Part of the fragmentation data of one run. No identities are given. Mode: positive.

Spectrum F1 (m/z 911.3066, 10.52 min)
[911.3146, 1000]|[607.8561, 175]|[606.8474, 171]|[608.8640, 146]|[609.8739, 78]
[610.8646, 61]|[611.8880, 55]|[537.4961, 37]|[611.8700, 34]|[894.7685, 28]
[610.8913, 26]|[563.5251, 25]|[892.7927, 21]|[609.8375, 19]|[315.2718, 16]
[908.3742, 14]|[893.7534, 14]|[612.8606, 12]|[628.5379, 9]|[609.5126, 9]
[609.9127, 7]

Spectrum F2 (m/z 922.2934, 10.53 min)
[922.3054, 1000]|[612.8760, 14]|[577.5146, 11]|[88.1125, 11]|[617.9001, 8]
[903.9011, 8]|[577.5425, 8]|[616.9053, 7]|[615.8759, 7]|[613.8988, 7]
[615.8957, 6]|[578.5367, 5]

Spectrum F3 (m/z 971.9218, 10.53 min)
[88.1131, 1000]|[89.1166, 94]|[936.6968, 67]|[905.7719, 61]|[846.5300, 47]
[883.7645, 43]|[667.5292, 43]|[968.7391, 41]

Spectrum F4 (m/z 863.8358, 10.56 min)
[590.5239, 1000]|[564.5081, 991]|[566.5230, 626]|[576.5081, 597]|[563.5035, 533]
[578.5227, 531]|[589.5194, 488]|[604.5366, 436]|[565.5189, 329]|[575.5054, 297]
[577.5161, 267]|[562.4917, 167]|[603.5350, 163]|[592.5402, 137]|[846.7702, 98]
[606.5554, 94]|[561.4877, 90]|[591.5391, 74]|[550.4966, 45]

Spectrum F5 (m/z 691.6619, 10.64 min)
[370.3560, 1000]|[369.3523, 780]

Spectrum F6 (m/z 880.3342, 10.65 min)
[579.5262, 1000]|[580.5299, 925]|[605.5421, 639]|[606.5448, 615]|[578.5217, 614]
[604.5352, 328]|[577.5142, 230]|[581.5386, 206]|[607.5494, 97]|[582.5463, 85]
[576.5078, 63]|[862.7916, 52]|[603.5378, 51]

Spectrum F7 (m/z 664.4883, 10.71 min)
[369.3500, 1000]|[629.5403, 253]|[608.3901, 163]|[552.3420, 54]|[551.3419, 43]
[161.1319, 41]|[175.1506, 41]

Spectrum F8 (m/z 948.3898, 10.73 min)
[948.4012, 1000]|[643.9406, 259]|[644.9418, 198]|[612.8889, 101]|[611.8821, 78]
[629.5437, 44]|[613.8938, 42]|[645.9537, 37]|[911.8254, 36]|[627.5362, 29]
[88.1116, 21]|[631.5753, 16]|[577.5278, 13]|[610.8721, 11]|[605.5407, 11]

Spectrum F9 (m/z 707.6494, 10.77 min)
[707.6408, 1000]|[59.0625, 315]|[690.7097, 113]|[630.5422, 108]|[347.2498, 107]
[184.0695, 104]|[370.3659, 83]|[369.3399, 83]|[690.4259, 76]|[609.5109, 71]
[429.2592, 60]|[369.3689, 55]

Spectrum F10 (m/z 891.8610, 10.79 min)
[592.5397, 1000]|[604.5395, 585]|[591.5369, 515]|[618.5552, 301]|[603.5343, 282]
[590.5231, 273]|[578.5239, 236]|[594.5553, 204]|[589.5211, 143]|[617.5499, 136]
[577.5201, 128]|[593.5486, 115]|[606.5519, 115]|[874.7980, 61]|[605.5519, 48]
[576.5071, 43]

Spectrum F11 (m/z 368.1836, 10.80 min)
[88.1129, 1000]|[89.1156, 430]|[90.1194, 61]

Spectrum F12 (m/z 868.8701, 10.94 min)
[581.5417, 1000]|[580.5388, 959]|[579.5356, 383]

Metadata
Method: positive mode QTOF
Run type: pooled QC
Title: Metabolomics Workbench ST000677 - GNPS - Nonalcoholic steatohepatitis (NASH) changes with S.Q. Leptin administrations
